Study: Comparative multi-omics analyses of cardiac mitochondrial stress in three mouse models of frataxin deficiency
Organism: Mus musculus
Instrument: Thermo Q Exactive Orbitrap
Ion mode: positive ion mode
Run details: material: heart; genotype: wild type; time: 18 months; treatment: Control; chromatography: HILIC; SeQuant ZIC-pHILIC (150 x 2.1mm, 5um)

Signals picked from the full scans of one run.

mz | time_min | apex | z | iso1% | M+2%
216.058 | 6.99 | 8.4e4 | - | - | -
173.128 | 7.01 | 3.9e5 | - | - | -
432.270 | 7.01 | 3.5e5 | 1 | 30 | -
255.118 | 7.01 | 2.3e5 | - | - | -
95.024 | 7.01 | 8.7e4 | - | - | -
345.187 | 7.01 | 6.8e4 | - | - | -
329.141 | 7.01 | 6.4e4 | - | - | -
133.133 | 7.01 | 4.2e4 | - | - | -
204.149 | 7.03 | 2.4e5 | - | - | -
277.100 | 7.03 | 2.3e5 | - | - | -
100.111 | 7.03 | 1.7e5 | - | - | -
179.005 | 7.03 | 1.3e5 | - | - | -
389.150 | 7.03 | 9.0e4 | - | - | -
236.074 | 7.03 | 6.4e4 | - | - | -
102.091 | 7.05 | 1.9e5 | - | - | -
126.055 | 7.05 | 1.3e5 | - | - | -
115.095 | 7.05 | 1.0e5 | - | - | -
204.185 | 7.05 | 8.3e4 | - | - | -
348.174 | 7.05 | 7.7e4 | - | - | -
210.043 | 7.05 | 7.6e4 | - | - | -
176.107 | 7.05 | 6.3e4 | - | - | -
85.026 | 7.05 | 3.5e4 | - | - | -
130.086 | 7.07 | 1.6e5 | - | - | -
204.167 | 7.07 | 7.0e4 | - | - | -
186.185 | 7.07 | 4.5e4 | - | - | -
118.081 | 7.09 | 1.2e5 | - | - | -
159.157 | 7.09 | 8.7e4 | - | - | -
204.030 | 7.09 | 7.7e4 | - | - | -
182.048 | 7.11 | 4.6e5 | - | - | -
197.136 | 7.11 | 2.0e5 | - | - | -
118.081 | 7.11 | 2.0e5 | - | - | -
618.304 | 7.11 | 5.5e4 | - | - | -
164.136 | 7.11 | 3.8e4 | - | - | -
112.039 | 7.11 | 3.4e4 | - | - | -
136.075 | 7.13 | 4.5e5 | 1 | 10 | -
152.107 | 7.13 | 3.6e5 | 1 | 12 | -
231.159 | 7.13 | 5.2e4 | - | - | -
226.012 | 7.13 | 4.2e4 | - | - | -
112.075 | 7.13 | 4.1e4 | - | - | -
171.138 | 7.13 | 3.7e4 | - | - | -
